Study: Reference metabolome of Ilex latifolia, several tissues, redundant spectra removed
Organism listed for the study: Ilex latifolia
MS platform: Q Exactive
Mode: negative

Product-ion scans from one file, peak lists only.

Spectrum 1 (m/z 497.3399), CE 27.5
No.	Product m/z	rel_int
1	111.045	100
2	59.014	93
3	267.271	77
4	123.082	75
5	141.092	63
6	71.050	62
7	73.029	62
8	72.993	60
9	87.009	56
10	369.300	55
11	121.019	52
12	85.066	50
13	101.861	48
14	270.216	44

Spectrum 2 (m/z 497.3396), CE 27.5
No.	Product m/z	rel_int
1	497.345	100
2	479.373	34
3	267.269	29
4	453.353	27
5	409.370	26
6	73.030	26
7	72.993	24
8	57.035	19
9	71.050	17
10	59.014	15
11	395.317	15
12	154.998	14
13	425.365	13
14	177.151	12
15	130.995	12
16	310.984	12
17	69.035	11
18	471.491	11

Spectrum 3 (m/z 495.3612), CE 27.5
No.	Product m/z	rel_int
1	59.014	100
2	451.340	98
3	96.960	87
4	433.333	71
5	137.061	64
6	109.066	40
7	97.066	38
8	459.351	38
9	303.259	34
10	178.838	31
11	55.956	30
12	374.832	30

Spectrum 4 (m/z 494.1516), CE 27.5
No.	Product m/z	rel_int
1	61.988	100

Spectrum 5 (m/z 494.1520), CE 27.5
No.	Product m/z	rel_int
1	61.988	100

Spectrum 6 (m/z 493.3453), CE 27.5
No.	Product m/z	rel_int
1	411.208	100
2	59.014	79
3	279.234	58
4	125.025	45
5	61.988	44
6	457.333	43
7	220.853	34
8	87.009	30
9	449.326	29
10	118.099	27
11	56.017	26
12	148.978	25

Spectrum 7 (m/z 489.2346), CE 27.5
No.	Product m/z	rel_int
1	59.014	100

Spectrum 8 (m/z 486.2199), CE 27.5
No.	Product m/z	rel_int
1	61.988	100
2	59.014	6

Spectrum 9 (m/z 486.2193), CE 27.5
No.	Product m/z	rel_int
1	61.988	100

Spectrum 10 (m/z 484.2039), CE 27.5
No.	Product m/z	rel_int
1	61.988	100

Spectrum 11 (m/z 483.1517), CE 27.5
No.	Product m/z	rel_int
1	96.960	100
2	96.970	61
3	78.959	30

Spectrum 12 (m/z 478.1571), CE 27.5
No.	Product m/z	rel_int
1	61.988	100

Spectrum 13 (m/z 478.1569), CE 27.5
No.	Product m/z	rel_int
1	61.988	100

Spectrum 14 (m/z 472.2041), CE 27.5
No.	Product m/z	rel_int
1	61.988	100
2	59.014	9

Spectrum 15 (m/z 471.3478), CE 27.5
No.	Product m/z	rel_int
1	471.348	100

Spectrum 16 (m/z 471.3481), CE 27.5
No.	Product m/z	rel_int
1	471.349	100
2	69.189	2
3	69.193	1
4	411.329	1
5	59.014	1

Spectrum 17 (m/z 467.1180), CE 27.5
No.	Product m/z	rel_int
1	96.970	100
2	78.959	52

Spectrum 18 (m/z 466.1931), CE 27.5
No.	Product m/z	rel_int
1	61.988	100
2	59.014	11
3	78.959	5

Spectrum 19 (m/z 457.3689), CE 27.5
No.	Product m/z	rel_int
1	457.369	100

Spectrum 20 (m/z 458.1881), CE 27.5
No.	Product m/z	rel_int
1	61.988	100

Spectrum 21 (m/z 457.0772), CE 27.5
No.	Product m/z	rel_int
1	135.045	100
2	96.960	51
3	297.098	36
4	96.969	10
5	78.959	8
6	359.098	7
7	136.049	4

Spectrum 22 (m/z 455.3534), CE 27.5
No.	Product m/z	rel_int
1	455.353	100
2	411.347	1

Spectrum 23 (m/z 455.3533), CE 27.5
No.	Product m/z	rel_int
1	455.353	100

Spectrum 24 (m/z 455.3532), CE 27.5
No.	Product m/z	rel_int
1	455.353	100
2	407.332	1

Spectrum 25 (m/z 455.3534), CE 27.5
No.	Product m/z	rel_int
1	455.353	100
2	411.385	4
3	157.123	1

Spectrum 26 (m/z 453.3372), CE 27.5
No.	Product m/z	rel_int
1	453.343	100
2	407.332	12
3	391.301	7
4	405.317	5
5	435.291	5
6	97.066	3
7	408.335	2
8	69.888	1
9	423.291	1
10	437.308	1
11	71.050	1
12	389.284	1
13	439.320	1
14	409.311	1
15	392.305	1
16	436.294	1
17	59.014	1
18	83.050	1

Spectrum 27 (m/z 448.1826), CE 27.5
No.	Product m/z	rel_int
1	61.988	100
2	59.014	8

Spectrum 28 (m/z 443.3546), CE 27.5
No.	Product m/z	rel_int
1	443.358	100
2	399.326	2
3	75.009	1
4	59.014	1
5	361.212	1
6	425.354	1
7	287.022	1
8	94.114	1

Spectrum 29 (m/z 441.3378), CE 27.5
No.	Product m/z	rel_int
1	441.338	100
2	59.014	1

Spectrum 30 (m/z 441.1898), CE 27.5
No.	Product m/z	rel_int
1	441.191	100
2	71.014	15
3	71.093	11
4	89.025	9
5	96.960	9
6	59.014	8
7	61.988	8
8	71.089	6
9	112.993	6
10	298.220	6
11	78.959	6
12	154.050	5
13	340.875	5
14	154.820	5
15	196.041	5

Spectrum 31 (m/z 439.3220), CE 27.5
No.	Product m/z	rel_int
1	439.322	100
2	69.424	1
3	391.301	1

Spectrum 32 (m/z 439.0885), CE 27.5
No.	Product m/z	rel_int
1	96.970	100
2	78.959	47
3	96.960	29

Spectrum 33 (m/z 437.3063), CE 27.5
No.	Product m/z	rel_int
1	437.306	100
2	391.301	1
3	71.018	1

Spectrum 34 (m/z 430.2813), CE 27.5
No.	Product m/z	rel_int
1	61.988	100

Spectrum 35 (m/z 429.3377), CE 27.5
No.	Product m/z	rel_int
1	429.338	100
2	59.014	1

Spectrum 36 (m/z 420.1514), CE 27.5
No.	Product m/z	rel_int
1	61.988	100

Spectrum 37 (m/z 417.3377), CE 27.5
No.	Product m/z	rel_int
1	417.338	100

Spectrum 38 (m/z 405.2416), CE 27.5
No.	Product m/z	rel_int
1	96.960	100
2	59.014	32
3	357.280	22
4	361.237	15
5	343.264	14
6	344.265	10
7	307.189	10

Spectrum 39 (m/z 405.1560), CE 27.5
No.	Product m/z	rel_int
1	96.960	100
2	307.190	5

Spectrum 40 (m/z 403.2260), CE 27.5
No.	Product m/z	rel_int
1	59.014	100
2	330.055	61
3	57.035	49
4	61.988	47
5	87.009	45
6	261.067	35
7	96.960	35
8	325.767	35
9	281.917	33
10	252.803	33
11	137.025	31
12	91.887	31

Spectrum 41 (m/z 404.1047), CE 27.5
No.	Product m/z	rel_int
1	61.988	100

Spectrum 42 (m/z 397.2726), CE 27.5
No.	Product m/z	rel_int
1	397.272	100
2	161.045	64
3	71.014	62
4	101.025	62
5	59.014	59
6	85.030	43
7	113.025	40
8	124.004	33
9	294.357	32
10	148.016	30

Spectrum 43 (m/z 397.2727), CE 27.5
No.	Product m/z	rel_int
1	59.014	100
2	71.014	92
3	101.025	68
4	85.030	58
5	397.270	58
6	113.025	52
7	89.025	43
8	215.949	31
9	277.215	30

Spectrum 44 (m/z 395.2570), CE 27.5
No.	Product m/z	rel_int
1	395.252	100
2	137.746	75
3	63.447	62
4	141.528	61
5	56.602	60
6	168.242	60
7	188.175	59
8	68.275	57
9	199.248	55
10	249.321	55

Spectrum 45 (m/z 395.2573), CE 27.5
No.	Product m/z	rel_int
1	173.046	100
2	395.253	66
3	59.014	55
4	158.522	48

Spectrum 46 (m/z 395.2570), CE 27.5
No.	Product m/z	rel_int
1	59.014	100
2	71.014	78
3	101.024	65
4	173.046	57
5	395.251	55
6	93.034	38
7	85.030	35
8	57.034	35
9	135.045	32
10	232.758	31
11	191.056	30
12	231.013	29
13	113.025	27
14	372.829	27

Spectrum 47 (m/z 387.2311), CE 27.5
No.	Product m/z	rel_int
1	59.014	100
2	184.962	42
3	253.172	38
4	71.014	37
5	355.714	36
6	223.954	35
7	138.121	31

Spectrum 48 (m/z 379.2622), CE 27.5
No.	Product m/z	rel_int
1	69.942	100
2	59.014	47
3	341.231	33
4	87.958	26
5	221.950	25
6	357.911	25
7	317.211	25
8	261.102	25
9	286.727	25
10	138.162	23
11	335.259	23
12	265.329	23
13	226.195	22
14	317.775	22
15	55.902	20

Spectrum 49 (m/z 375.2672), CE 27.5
No.	Product m/z	rel_int
1	99.926	100
2	120.897	51
3	118.900	29
4	300.057	27
5	119.901	26
6	155.846	26

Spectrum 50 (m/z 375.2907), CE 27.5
No.	Product m/z	rel_int
1	375.291	100
2	59.014	1
3	217.004	1
4	69.420	1

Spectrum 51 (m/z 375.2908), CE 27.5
No.	Product m/z	rel_int
1	375.291	100
2	315.270	2
3	59.014	1

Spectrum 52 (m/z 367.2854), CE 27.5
No.	Product m/z	rel_int
1	323.296	100
2	367.283	69
3	99.009	31
4	324.299	14
5	149.097	11
6	205.159	7
7	339.232	7

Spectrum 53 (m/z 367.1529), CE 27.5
No.	Product m/z	rel_int
1	191.056	100
2	173.045	69
3	59.014	56
4	93.034	50
5	134.038	47
6	367.148	36
7	184.784	32
8	71.014	31
9	306.131	31
10	79.086	29
11	162.925	28

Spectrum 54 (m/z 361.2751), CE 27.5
No.	Product m/z	rel_int
1	361.275	100
2	59.014	1

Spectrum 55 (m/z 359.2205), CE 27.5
No.	Product m/z	rel_int
1	277.217	100
2	59.014	25
3	359.220	19
4	278.221	11

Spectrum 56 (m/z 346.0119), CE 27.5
No.	Product m/z	rel_int
1	61.988	100
2	204.000	45
3	59.014	7

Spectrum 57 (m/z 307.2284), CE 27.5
No.	Product m/z	rel_int
1	307.228	100
2	179.035	1
3	135.045	1
4	136.985	1
5	177.975	1

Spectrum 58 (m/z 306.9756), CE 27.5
No.	Product m/z	rel_int
1	61.988	100
2	164.964	48
3	206.975	18
4	306.974	11
5	163.987	4

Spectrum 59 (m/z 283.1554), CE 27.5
No.	Product m/z	rel_int
1	96.960	100
2	59.014	30
3	203.128	4

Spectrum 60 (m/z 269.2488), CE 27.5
No.	Product m/z	rel_int
1	269.249	100
2	69.309	1
3	69.305	1
